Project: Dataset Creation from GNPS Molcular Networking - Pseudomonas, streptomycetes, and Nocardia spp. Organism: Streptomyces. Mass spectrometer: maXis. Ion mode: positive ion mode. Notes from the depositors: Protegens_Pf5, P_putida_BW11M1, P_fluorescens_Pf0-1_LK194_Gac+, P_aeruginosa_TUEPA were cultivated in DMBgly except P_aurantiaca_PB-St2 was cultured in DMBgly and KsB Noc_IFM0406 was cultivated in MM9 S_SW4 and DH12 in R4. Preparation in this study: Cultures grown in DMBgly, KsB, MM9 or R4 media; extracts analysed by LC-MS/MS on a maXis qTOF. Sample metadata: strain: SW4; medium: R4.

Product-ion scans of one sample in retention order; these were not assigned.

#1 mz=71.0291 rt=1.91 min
71.0287, 50%
69.0450, 100%
63.0230, 28%
62.5240, 21%
56.9650, 54%

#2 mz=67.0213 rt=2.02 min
65.0113, 24%
62.5236, 26%
62.0238, 35%
56.9642, 100%
54.0173, 29%

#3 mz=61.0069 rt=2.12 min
56.9648, 100%

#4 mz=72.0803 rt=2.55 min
72.0810, 100%
70.0651, 66%
68.0484, 4%
58.0599, 4%
57.0571, 93%
56.0495, 68%
55.0546, 12%

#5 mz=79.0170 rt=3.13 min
79.0210, 62%
76.9291, 6%
72.9370, 5%
64.9870, 5%
63.9977, 100%
62.0180, 10%
61.0110, 14%
60.9739, 8%
57.9751, 5%
56.9639, 9%

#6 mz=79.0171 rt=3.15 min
70.0650, 6%
67.0417, 6%
65.9920, 7%
65.9646, 14%
63.9979, 100%
62.9894, 6%
62.0109, 7%
61.0083, 15%
60.9863, 7%
55.9816, 5%

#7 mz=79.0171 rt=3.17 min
73.9415, 6%
73.8580, 8%
72.9368, 6%
65.9937, 7%
63.9977, 100%
61.0099, 15%
60.9723, 8%
60.0447, 6%
56.9637, 7%
54.9857, 5%

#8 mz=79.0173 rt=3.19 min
79.0205, 41%
72.9377, 13%
70.0118, 8%
63.9978, 100%
62.0185, 7%
61.0100, 12%
61.0063, 7%
60.9737, 10%
55.9806, 9%
46.5384, 8%

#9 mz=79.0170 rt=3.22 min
79.0200, 21%
72.9368, 12%
65.9952, 4%
65.9642, 5%
65.0003, 5%
63.9980, 100%
62.0181, 9%
60.9730, 12%
56.9651, 16%
55.9340, 4%

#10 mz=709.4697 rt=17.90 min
709.4720, 100%
566.2172, 1%
564.2032, 1%
379.1397, 1%
311.1392, 1%
309.0809, 1%
265.0820, 1%
221.0922, 1%
137.0965, 1%
109.1013, 2%

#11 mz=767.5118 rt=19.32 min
767.5132, 100%
564.2038, 1%
548.2235, 1%
546.1920, 1%
508.2433, 1%
355.1299, 1%
337.1193, 1%
311.1396, 1%
137.0968, 1%
109.1011, 1%

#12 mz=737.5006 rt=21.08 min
737.5030, 100%
566.2163, 1%
355.1301, 1%
137.0959, 1%
109.1011, 1%
89.0597, 1%
70.0652, 1%
